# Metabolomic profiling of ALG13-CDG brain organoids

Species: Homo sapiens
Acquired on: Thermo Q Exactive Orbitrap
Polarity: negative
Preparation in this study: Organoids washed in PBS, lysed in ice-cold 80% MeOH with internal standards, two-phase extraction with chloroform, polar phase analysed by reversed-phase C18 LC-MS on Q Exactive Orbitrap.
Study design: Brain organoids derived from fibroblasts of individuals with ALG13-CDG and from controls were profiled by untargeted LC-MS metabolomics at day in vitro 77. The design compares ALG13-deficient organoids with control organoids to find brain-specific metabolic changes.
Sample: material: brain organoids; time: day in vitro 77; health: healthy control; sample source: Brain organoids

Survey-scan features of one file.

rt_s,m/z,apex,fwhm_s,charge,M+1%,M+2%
561,171.007,6.4e7,3,-,-,-
562,116.929,4.2e7,9,-,-,-
563,116.929,3.9e7,2,-,-,-
564,141.017,3.2e7,3,-,-,-
565,171.007,8.6e7,12,1,3,-
565,116.929,4.4e7,2,-,-,-
566,103.040,2.0e7,13,-,-,-
567,96.970,4.0e7,3,-,-,-
567,115.921,2.1e7,10,-,-,-
568,96.970,3.9e7,5,-,-,-
568,141.017,3.8e7,8,-,-,-
574,96.970,3.8e7,8,-,-,-
574,116.929,4.8e7,11,-,-,-
574,141.017,4.0e7,6,-,-,-
577,141.017,3.8e7,3,-,-,-
578,115.921,2.6e7,10,-,-,-
582,103.040,2.1e7,6,-,-,-
583,116.929,3.6e7,3,-,-,-
583,141.017,3.0e7,3,-,-,-
583,306.076,1.4e8,11,1,11,4
583,89.025,2.3e7,2,-,-,-
585,115.921,2.6e7,5,-,-,-
585,103.040,2.3e7,2,-,-,-
586,89.025,2.1e7,3,-,-,-
587,103.040,2.4e7,10,-,-,-
587,87.009,2.4e7,4,-,-,-
587,89.025,2.1e7,5,-,-,-
591,87.009,2.6e7,6,-,-,-
592,116.929,4.5e7,2,-,-,-
594,115.921,2.9e7,12,-,-,-
594,96.970,3.1e7,3,-,-,-
597,116.929,5.1e7,14,-,-,-
597,87.009,2.7e7,7,-,-,-
597,103.040,2.3e7,5,-,-,-
597,141.017,4.3e7,7,-,-,-
598,141.017,3.9e7,4,-,-,-
601,115.921,3.0e7,11,-,-,-
601,87.009,2.9e7,3,1,3,-
603,96.970,2.4e7,2,-,-,-
603,103.040,1.9e7,3,-,-,-
